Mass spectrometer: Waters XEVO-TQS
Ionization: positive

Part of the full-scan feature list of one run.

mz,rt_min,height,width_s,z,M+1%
157.871,3.59,7.1e7,120,-,-
157.999,3.59,7.0e7,127,-,-
157.935,3.59,6.9e7,139,-,-
158.127,3.59,6.8e7,123,-,-
157.679,3.59,6.6e7,117,-,-
157.615,3.59,5.6e7,117,-,-
158.255,3.59,5.4e7,114,-,-
140.329,3.59,5.0e7,120,-,-
198.845,3.59,5.0e7,139,-,-
247.052,3.59,4.4e7,35,-,-
247.116,3.59,4.3e7,35,-,-
246.924,3.59,4.3e7,35,-,-
247.180,3.59,4.0e7,32,-,-
247.244,3.59,3.8e7,32,-,-
246.732,3.59,3.4e7,35,-,-
247.308,3.59,3.4e7,35,-,-
246.668,3.59,3.2e7,35,-,-
332.195,3.59,2.8e7,98,-,-
246.604,3.59,2.4e7,32,-,-
332.515,3.59,2.4e7,79,-,-
200.958,3.59,2.3e7,136,-,-
158.383,3.59,2.0e7,120,-,-
141.802,3.59,1.8e7,130,-,-
142.058,3.59,1.8e7,127,-,-
202.046,3.59,1.6e7,139,-,-
202.174,3.59,1.4e7,136,-,-
332.643,3.59,1.3e7,82,-,-
158.447,3.59,1.1e7,85,-,-
160.176,3.59,1.1e7,98,-,-
138.792,3.59,1.0e7,73,-,-
228.102,3.59,9.9e6,19,-,-
141.033,3.59,9.7e6,54,-,-
142.762,3.59,8.1e6,38,-,-
140.009,3.64,1.1e8,127,-,-
157.743,3.64,6.9e7,114,-,-
157.807,3.64,6.8e7,139,-,-
158.191,3.64,6.4e7,123,-,-
198.781,3.64,5.0e7,139,-,-
158.319,3.64,3.9e7,108,-,-
332.451,3.64,2.4e7,89,-,-
331.811,3.64,1.9e7,85,-,-
303.900,3.64,1.3e7,66,-,-
303.964,3.64,1.2e7,76,-,-
136.808,3.64,1.1e7,79,-,-
199.421,3.64,1.1e7,104,-,-
180.471,3.64,1.0e7,146,-,-
333.347,3.64,1.0e7,60,-,-
307.164,3.64,1.0e7,57,-,-
59.210,3.64,9.2e6,60,-,-
304.604,3.64,9.1e6,54,-,-
139.241,3.64,9.0e6,92,-,-
142.698,3.64,8.4e6,19,-,-
140.201,3.69,1.0e8,123,-,-
198.653,3.69,4.1e7,139,-,-
140.393,3.69,2.5e7,120,-,-
304.092,3.69,1.7e7,70,-,-
304.220,3.69,1.7e7,66,-,-
304.028,3.69,1.5e7,66,-,-
98.074,3.69,1.4e7,82,-,-
200.509,3.69,1.1e7,139,-,-
306.780,3.69,1.1e7,63,-,-
306.972,3.69,1.1e7,63,-,-
139.113,3.69,1.0e7,76,-,-
97.817,3.69,1.0e7,76,-,-
304.540,3.69,1.0e7,63,-,-
139.177,3.69,1.0e7,79,-,-
333.283,3.69,9.5e6,76,-,-
304.988,3.69,9.5e6,47,-,-
97.689,3.69,9.1e6,60,-,-
312.222,3.69,8.4e6,63,-,-
311.710,3.69,8.0e6,44,-,-
139.881,3.74,1.1e8,123,-,-
139.753,3.74,1.1e8,127,-,-
139.561,3.74,6.9e7,123,-,-
139.497,3.74,3.9e7,117,-,-
304.284,3.74,1.4e7,60,-,-
201.726,3.74,1.3e7,161,-,-
304.348,3.74,1.3e7,70,-,-
98.202,3.74,1.1e7,89,-,-
306.844,3.74,1.0e7,51,-,-
333.411,3.74,9.3e6,47,-,-
326.177,3.74,8.8e6,25,-,-
138.664,3.74,8.0e6,54,-,-
139.945,3.80,1.2e8,120,-,-
140.137,3.80,1.1e8,123,-,-
140.073,3.80,1.1e8,127,-,-
139.817,3.80,1.1e8,127,-,-
304.412,3.80,1.3e7,73,-,-
98.009,3.80,1.2e7,98,-,-
303.772,3.80,1.2e7,35,-,-
98.138,3.80,1.1e7,89,-,-
307.100,3.80,1.1e7,63,-,-
303.836,3.80,1.0e7,60,-,-
138.857,3.80,1.0e7,76,-,-
140.969,3.80,9.8e6,47,-,-
310.237,3.80,9.0e6,19,-,-
307.228,3.80,8.5e6,44,-,-
142.890,3.80,8.5e6,22,-,-
146.795,3.80,7.9e6,19,-,-
140.265,3.85,8.1e7,123,-,-
181.047,3.85,4.2e7,158,-,-
180.727,3.85,3.7e7,152,-,-
304.156,3.85,1.5e7,76,-,-
304.476,3.85,1.4e7,60,-,-
97.945,3.85,1.3e7,92,-,-
199.741,3.85,1.0e7,38,-,-
306.716,3.85,9.9e6,41,-,-
333.091,3.85,9.8e6,73,-,-
138.728,3.85,9.6e6,54,-,-
59.018,3.85,9.4e6,41,-,-
201.598,3.85,9.3e6,19,-,-
58.954,3.85,8.8e6,35,-,-
307.293,3.85,8.7e6,54,-,-
141.161,3.85,8.4e6,47,-,-
139.689,3.90,9.6e7,133,-,-
181.175,3.90,3.8e7,158,-,-
180.663,3.90,3.5e7,152,-,-
180.599,3.90,3.0e7,152,-,-
180.535,3.90,2.1e7,149,-,-
310.109,3.90,1.1e7,85,-,-
310.173,3.90,1.1e7,57,-,-
139.433,3.90,1.0e7,28,-,-
309.981,3.90,1.0e7,79,-,-
59.082,3.90,9.7e6,63,-,-
217.155,3.90,9.4e6,41,-,-
59.274,3.90,8.3e6,44,-,-
309.853,3.96,1.0e7,38,-,-
306.652,3.96,9.8e6,44,-,-
199.805,3.96,8.0e6,32,-,-
181.111,4.01,4.3e7,152,-,-
180.919,4.01,3.9e7,155,-,-
217.027,4.01,8.0e6,41,-,-
216.963,4.01,7.9e6,44,-,-
307.036,4.06,1.2e7,63,-,-
306.908,4.06,1.1e7,66,-,-
135.719,4.64,1.3e8,25,-,-
135.655,4.64,1.3e8,19,-,-
135.847,4.64,1.3e8,28,-,-
136.296,4.64,1.3e8,25,-,-
136.232,4.64,1.3e8,28,-,-
135.783,4.64,1.3e8,28,-,-
136.104,4.64,1.3e8,28,-,-
136.040,4.64,1.3e8,28,-,-
135.975,4.64,1.3e8,28,-,-
135.911,4.64,1.3e8,28,-,-
136.168,4.64,1.3e8,28,-,-
136.360,4.64,1.3e8,19,-,-
135.591,4.64,1.1e8,19,-,-
136.424,4.64,7.0e7,19,-,-
135.527,4.64,3.0e7,22,-,-
136.488,4.64,2.6e7,19,-,-
137.064,4.64,2.2e7,19,-,-
136.872,4.64,2.1e7,16,-,-
137.000,4.64,2.1e7,19,-,-
136.936,4.64,1.9e7,22,-,-
137.192,4.64,1.9e7,25,-,-
136.744,4.64,1.8e7,19,-,-
136.808,4.64,1.8e7,19,-,-
137.256,4.64,1.7e7,19,-,-
137.128,4.64,1.7e7,19,-,-
137.320,4.64,1.6e7,19,-,-
136.680,4.64,1.4e7,19,-,-
136.616,4.69,8.8e6,25,-,-
178.742,5.43,8.9e6,82,-,-
179.254,5.64,8.1e6,92,-,-
179.126,5.70,1.0e7,82,-,-
178.998,5.70,9.2e6,82,-,-
178.806,5.75,9.3e6,92,-,-
179.062,5.80,1.1e7,82,-,-
178.934,5.80,1.0e7,79,-,-
179.190,5.91,1.1e7,76,-,-
178.870,6.01,9.1e6,82,-,-
178.870,6.59,9.1e6,16,-,-
178.934,6.59,9.0e6,19,-,-
179.126,6.64,9.1e6,16,-,-
179.190,6.64,8.5e6,16,-,-
178.998,6.64,7.9e6,19,-,-
344.998,7.01,2.1e7,13,-,-
344.934,7.01,2.0e7,13,-,-
345.062,7.01,1.9e7,9,-,-
344.870,7.01,1.9e7,9,-,-
344.806,7.01,1.8e7,9,-,-
345.126,7.01,1.7e7,9,-,-
344.742,7.01,1.6e7,13,-,-
345.190,7.01,1.6e7,9,-,-
344.678,7.01,1.5e7,13,-,-
345.254,7.01,1.4e7,13,-,-
344.614,7.01,1.2e7,9,-,-
344.550,7.01,1.2e7,9,-,-
345.318,7.01,1.1e7,13,-,-
345.382,7.01,9.2e6,9,-,-
118.177,7.19,9.4e7,23,-,-
118.113,7.19,9.2e7,23,-,-
118.241,7.19,9.1e7,23,-,-
117.985,7.19,9.1e7,17,-,-
117.921,7.19,8.9e7,26,-,-
118.049,7.19,8.6e7,23,-,-
118.305,7.19,8.3e7,26,-,-
117.857,7.19,7.4e7,23,-,-
117.793,7.19,7.3e7,26,-,-
